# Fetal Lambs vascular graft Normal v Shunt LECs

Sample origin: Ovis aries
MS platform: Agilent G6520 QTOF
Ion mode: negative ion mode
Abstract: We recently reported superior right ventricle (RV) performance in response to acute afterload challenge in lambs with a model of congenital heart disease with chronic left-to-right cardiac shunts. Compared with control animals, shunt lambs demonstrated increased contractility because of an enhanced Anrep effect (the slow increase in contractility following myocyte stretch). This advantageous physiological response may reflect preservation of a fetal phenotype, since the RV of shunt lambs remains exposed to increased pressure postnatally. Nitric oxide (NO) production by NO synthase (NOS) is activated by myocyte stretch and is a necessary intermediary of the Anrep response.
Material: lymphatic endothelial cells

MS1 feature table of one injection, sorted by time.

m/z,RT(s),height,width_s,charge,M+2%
192.994,1809,2.0e3,10,-,-
958.971,1811,1.4e3,156,1,-
192.883,1814,1.7e3,47,-,-
410.853,1814,1.5e3,47,-,-
193.032,1815,1.9e3,13,-,-
235.001,1816,2.4e3,7,-,-
233.045,1817,2.5e3,115,-,-
325.183,1817,1.6e3,15,-,-
235.181,1817,1.4e3,17,-,-
194.880,1818,2.3e3,41,-,-
193.023,1820,1.6e3,14,-,-
410.852,1822,1.4e3,9,-,-
138.942,1825,2.2e3,447,-,-
305.220,1828,1.3e3,4,-,-
193.033,1833,1.6e3,12,-,-
192.881,1834,1.7e3,9,-,-
216.924,1836,1.5e3,29,-,-
173.957,1836,1.4e3,31,-,-
194.881,1837,1.8e3,11,-,-
436.860,1839,1.3e3,74,-,-
247.059,1840,1.7e3,9,-,-
408.860,1843,1.6e3,82,-,-
192.993,1846,1.7e3,27,-,-
438.854,1846,1.3e3,32,-,-
194.937,1850,1.8e3,77,-,-
247.059,1851,1.7e3,37,-,-
256.900,1851,1.3e3,32,-,-
265.148,1852,2.5e3,99,-,-
170.832,1853,1.5e3,52,-,-
235.180,1854,1.4e3,29,-,-
192.993,1856,1.8e3,8,-,-
305.218,1857,1.5e3,25,-,-
194.937,1857,1.4e3,7,-,-
252.902,1858,1.3e3,7,-,-
121.037,1861,1.3e3,21,-,-
208.070,1862,1.3e3,29,-,-
410.854,1864,1.7e3,80,-,-
232.926,1868,1.9e3,6,-,-
978.979,1868,1.4e3,79,-,-
278.943,1869,1.3e3,29,-,-
192.883,1871,2.1e3,55,-,-
232.923,1871,1.7e3,15,-,-
254.901,1872,2.3e3,181,-,-
136.936,1873,1.7e3,129,-,-
282.250,1873,1.7e3,11,-,-
305.219,1875,1.6e3,30,-,-
304.988,1876,1.6e3,67,-,-
256.897,1878,1.5e3,13,-,-
252.903,1880,1.5e3,20,-,-
278.943,1885,1.4e3,25,-,-
300.989,1886,2.9e3,7,-,-
311.166,1888,1.7e3,16,-,-
235.018,1889,2.8e3,13,-,-
216.924,1890,1.5e3,73,-,-
311.169,1895,1.8e3,64,-,-
325.187,1895,1.4e3,6,-,-
232.924,1896,2.0e3,59,-,-
319.230,1896,1.3e3,94,-,-
244.965,1899,3.4e3,418,-,-
227.201,1899,2.0e3,189,-,-
408.860,1899,1.7e3,124,-,-
247.059,1902,1.6e3,24,-,-
304.987,1903,1.6e3,62,-,-
284.268,1905,1.6e3,194,-,-
302.985,1909,1.9e3,9,-,-
958.972,1909,1.6e3,92,-,-
278.945,1912,1.5e3,23,-,-
116.072,1912,1.5e3,147,-,-
325.184,1914,2.0e3,241,-,-
192.881,1915,1.6e3,6,-,-
121.036,1915,1.4e3,85,-,-
232.927,1916,1.6e3,13,-,-
171.139,1920,2.2e3,11,-,-
196.876,1923,1.7e3,135,-,-
194.939,1928,1.5e3,15,-,-
235.002,1930,2.7e3,10,-,-
235.034,1931,2.3e3,16,-,-
247.058,1931,1.6e3,29,-,-
192.993,1932,2.0e3,11,-,-
436.857,1932,1.5e3,9,-,-
247.060,1932,1.5e3,33,-,-
997.014,1940,1.6e3,115,-,-
192.882,1941,1.6e3,21,-,-
129.091,1942,1.4e3,141,-,-
201.112,1942,1.3e3,56,-,-
256.899,1944,1.6e3,13,-,-
216.923,1945,1.5e3,76,-,-
410.856,1951,1.5e3,12,-,-
265.148,1955,1.9e3,79,-,-
247.060,1955,1.4e3,32,-,-
436.856,1958,1.4e3,20,-,-
192.993,1960,2.0e3,12,-,-
265.146,1960,1.9e3,10,-,-
305.217,1962,1.5e3,177,-,-
232.924,1962,1.5e3,36,-,-
216.926,1962,1.4e3,31,-,-
294.902,1962,1.4e3,118,-,-
235.003,1963,3.4e3,9,-,-
135.970,1966,1.3e3,79,-,-
978.978,1971,1.5e3,112,-,-
